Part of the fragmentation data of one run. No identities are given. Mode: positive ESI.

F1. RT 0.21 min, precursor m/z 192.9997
-----
[81.045, 3]
[83.062, 7]
[93.046, 6]
[95.061, 11]
[96.069, 10]
[109.076, 11]
[110.071, 100]
[111.075, 3]
[124.087, 8]
[136.051, 7]
[152.081, 3]
[156.077, 24]
[164.081, 4]
[170.092, 14]
-----

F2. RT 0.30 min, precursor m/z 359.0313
-----
[108.045, 13]
[110.072, 35]
[132.076, 11]
[135.003, 100]
[136.049, 19]
[144.066, 11]
[150.055, 20]
[152.078, 8]
[156.078, 23]
[210.089, 19]
[227.113, 9]
[271.079, 13]
[305.124, 11]
[357.249, 20]
-----

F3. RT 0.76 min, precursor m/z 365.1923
-----
[122.061, 23]
[130.065, 22]
[144.078, 32]
[146.061, 64]
[152.070, 11]
[156.080, 27]
[188.072, 100]
[218.065, 14]
[229.095, 25]
[235.143, 20]
[258.112, 17]
[276.128, 13]
[281.149, 57]
[332.114, 25]
-----

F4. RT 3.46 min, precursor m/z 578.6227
-----
[98.061, 14]
[110.072, 42]
[126.055, 31]
[141.102, 100]
[156.077, 75]
[169.097, 78]
[195.114, 25]
[266.152, 14]
[298.140, 50]
[395.190, 21]
[396.153, 16]
[492.247, 15]
[494.257, 19]
[495.222, 22]
-----

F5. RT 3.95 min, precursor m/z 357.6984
-----
[139.054, 38]
[161.064, 68]
[189.046, 54]
[207.053, 71]
[238.099, 41]
[251.081, 100]
[277.096, 45]
[303.146, 60]
[305.158, 44]
[313.143, 58]
[331.173, 53]
[335.155, 85]
[347.169, 75]
[349.182, 60]
-----

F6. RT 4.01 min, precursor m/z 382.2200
-----
[89.062, 30]
[99.045, 27]
[233.069, 28]
[259.113, 28]
[261.130, 28]
[303.142, 29]
[305.156, 38]
[331.173, 47]
[347.168, 57]
[349.184, 47]
[375.199, 45]
[379.180, 30]
[379.683, 100]
[380.185, 50]
-----

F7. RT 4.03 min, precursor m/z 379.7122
-----
[89.060, 100]
[99.045, 72]
[133.086, 86]
[183.080, 47]
[207.052, 52]
[233.066, 57]
[251.080, 58]
[277.097, 51]
[303.142, 79]
[305.159, 85]
[331.173, 59]
[335.155, 55]
[347.167, 78]
[357.167, 87]
-----

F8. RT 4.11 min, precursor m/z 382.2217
-----
[72.083, 9]
[87.046, 6]
[89.060, 15]
[133.087, 20]
[156.139, 51]
[177.115, 11]
[183.149, 100]
[184.154, 11]
[196.088, 6]
[207.056, 7]
[233.070, 8]
[251.080, 12]
[277.096, 7]
[359.181, 7]
-----

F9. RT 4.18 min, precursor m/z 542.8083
-----
[89.060, 79]
[111.045, 26]
[133.086, 100]
[155.071, 28]
[177.113, 26]
[217.104, 22]
[261.132, 35]
[287.150, 22]
[305.156, 38]
[349.184, 38]
[393.210, 35]
[437.235, 24]
[520.265, 36]
[520.768, 23]
-----

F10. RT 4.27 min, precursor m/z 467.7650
-----
[89.061, 66]
[111.046, 26]
[133.085, 100]
[144.077, 38]
[177.114, 39]
[305.158, 37]
[331.176, 29]
[347.168, 31]
[349.184, 44]
[391.200, 42]
[393.216, 48]
[435.221, 43]
[437.236, 53]
[465.286, 30]
-----

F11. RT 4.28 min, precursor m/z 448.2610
-----
[89.059, 70]
[124.082, 17]
[133.087, 100]
[144.070, 16]
[167.023, 19]
[177.116, 51]
[178.116, 15]
[207.058, 16]
[221.142, 20]
[240.111, 20]
[277.094, 17]
[435.217, 16]
[445.227, 29]
[445.723, 24]
-----

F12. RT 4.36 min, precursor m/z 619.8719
-----
[89.061, 17]
[133.086, 37]
[177.112, 13]
[311.081, 100]
[312.086, 15]
[393.210, 9]
[393.972, 9]
[437.238, 9]
[455.988, 8]
[475.997, 9]
[477.990, 22]
[481.263, 8]
[540.008, 57]
[558.019, 23]
-----

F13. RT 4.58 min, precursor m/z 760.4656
-----
[87.046, 10]
[89.061, 47]
[131.073, 11]
[133.086, 100]
[177.113, 34]
[199.097, 10]
[239.150, 9]
[283.177, 10]
[305.157, 9]
[349.187, 11]
[375.201, 9]
[481.262, 18]
[525.290, 12]
[569.315, 13]
-----

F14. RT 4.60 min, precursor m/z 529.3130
-----
[87.045, 17]
[89.062, 64]
[111.045, 15]
[133.087, 100]
[134.090, 15]
[177.114, 27]
[217.106, 14]
[305.159, 25]
[349.184, 24]
[393.214, 40]
[437.238, 67]
[481.266, 67]
[482.266, 17]
[525.289, 60]
-----

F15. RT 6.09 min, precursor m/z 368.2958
-----
[112.089, 18]
[144.103, 6]
[158.093, 29]
[186.126, 100]
[187.123, 6]
[297.258, 6]
[325.287, 8]
[340.269, 3]
[368.294, 25]
-----

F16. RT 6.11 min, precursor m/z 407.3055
-----
[162.065, 4]
[201.056, 7]
[286.141, 7]
[319.239, 27]
[320.242, 3]
[361.260, 12]
[362.264, 5]
[388.124, 4]
[407.304, 100]
-----

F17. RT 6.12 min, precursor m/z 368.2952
-----
[112.088, 10]
[158.095, 22]
[169.099, 6]
[177.057, 5]
[186.126, 100]
[297.260, 6]
[325.285, 6]
[368.295, 37]
-----

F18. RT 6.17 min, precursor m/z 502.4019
-----
[115.088, 2]
[118.087, 16]
[144.103, 3]
[158.097, 2]
[186.126, 17]
[187.121, 1]
[326.271, 6]
[327.275, 1]
[344.300, 1]
[368.293, 12]
[369.296, 2]
[385.322, 100]
[386.323, 26]
[387.335, 4]
-----

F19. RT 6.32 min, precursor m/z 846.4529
-----
[119.087, 41]
[120.090, 3]
[129.055, 2]
[135.082, 17]
[136.086, 2]
[147.067, 4]
[281.141, 15]
[282.145, 3]
[300.115, 2]
[415.216, 47]
[416.219, 12]
[417.222, 3]
[437.198, 100]
[438.202, 11]
-----

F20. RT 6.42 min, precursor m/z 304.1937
-----
[106.088, 14]
[135.046, 19]
[136.923, 10]
[137.061, 16]
[190.956, 8]
[258.284, 5]
[284.299, 10]
[302.308, 100]
-----

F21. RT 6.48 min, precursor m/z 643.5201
-----
[199.174, 3]
[200.173, 2]
[314.176, 4]
[336.158, 6]
[643.521, 100]
-----

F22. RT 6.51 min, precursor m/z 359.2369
-----
[103.056, 6]
[105.036, 4]
[112.077, 14]
[131.050, 75]
[132.053, 9]
[135.046, 13]
[138.093, 14]
[153.116, 8]
[161.061, 58]
[162.064, 5]
[201.093, 9]
[229.087, 4]
[314.179, 100]
[315.180, 20]
-----

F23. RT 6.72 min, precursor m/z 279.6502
-----
[86.100, 15]
[104.108, 17]
[112.993, 20]
[125.001, 55]
[131.003, 16]
[136.933, 26]
[162.950, 28]
[166.065, 19]
[172.955, 13]
[180.958, 11]
[184.074, 100]
[198.969, 25]
[216.980, 17]
[240.099, 20]
-----

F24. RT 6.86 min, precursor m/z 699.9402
-----
[89.061, 10]
[133.087, 20]
[137.062, 3]
[177.113, 10]
[227.203, 100]
[228.205, 17]
[261.132, 3]
[283.179, 3]
[287.152, 4]
[393.215, 4]
[419.238, 3]
[437.242, 8]
[463.256, 3]
[525.298, 3]
-----

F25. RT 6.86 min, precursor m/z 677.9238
-----
[89.063, 10]
[133.087, 15]
[177.114, 8]
[183.177, 6]
[227.203, 100]
[228.207, 16]
[239.152, 3]
[243.125, 3]
[287.154, 3]
[331.179, 4]
[349.185, 3]
[393.212, 5]
[437.242, 7]
[481.268, 5]
-----

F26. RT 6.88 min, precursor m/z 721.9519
-----
[89.061, 9]
[133.088, 25]
[177.114, 9]
[227.203, 100]
[228.207, 20]
[287.154, 4]
[305.161, 3]
[331.179, 4]
[349.187, 4]
[375.206, 4]
[393.214, 4]
[437.240, 5]
[481.269, 5]
[525.296, 4]
-----

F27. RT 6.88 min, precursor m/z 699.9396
-----
[89.061, 9]
[133.087, 20]
[177.114, 7]
[183.179, 3]
[227.203, 100]
[228.206, 15]
[243.126, 4]
[287.152, 3]
[331.177, 3]
[349.186, 3]
[393.214, 3]
[437.241, 5]
[481.271, 4]
[525.295, 4]
-----

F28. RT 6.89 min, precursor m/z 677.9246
-----
[89.061, 7]
[111.047, 3]
[133.087, 16]
[177.115, 6]
[183.178, 4]
[227.203, 100]
[228.207, 16]
[243.128, 5]
[261.134, 3]
[287.153, 3]
[305.160, 3]
[393.216, 4]
[437.238, 5]
[481.267, 4]
-----

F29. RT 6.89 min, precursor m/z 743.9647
-----
[87.046, 4]
[89.062, 7]
[133.087, 18]
[177.113, 8]
[227.203, 100]
[228.208, 13]
[243.126, 3]
[287.151, 3]
[349.186, 4]
[393.217, 3]
[419.235, 3]
[437.243, 5]
[481.272, 4]
[525.296, 4]
-----

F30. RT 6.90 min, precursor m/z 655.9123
-----
[89.062, 7]
[133.088, 18]
[177.116, 7]
[183.176, 5]
[227.203, 100]
[228.207, 15]
[239.151, 3]
[243.124, 3]
[287.150, 3]
[331.181, 3]
[375.206, 3]
[393.215, 4]
[437.242, 6]
[481.266, 5]
-----

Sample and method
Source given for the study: food metagenome
MS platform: maXis
Extract: ethanol
Method: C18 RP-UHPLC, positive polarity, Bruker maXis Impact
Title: GFOP - Food - Plate5 meat
Repository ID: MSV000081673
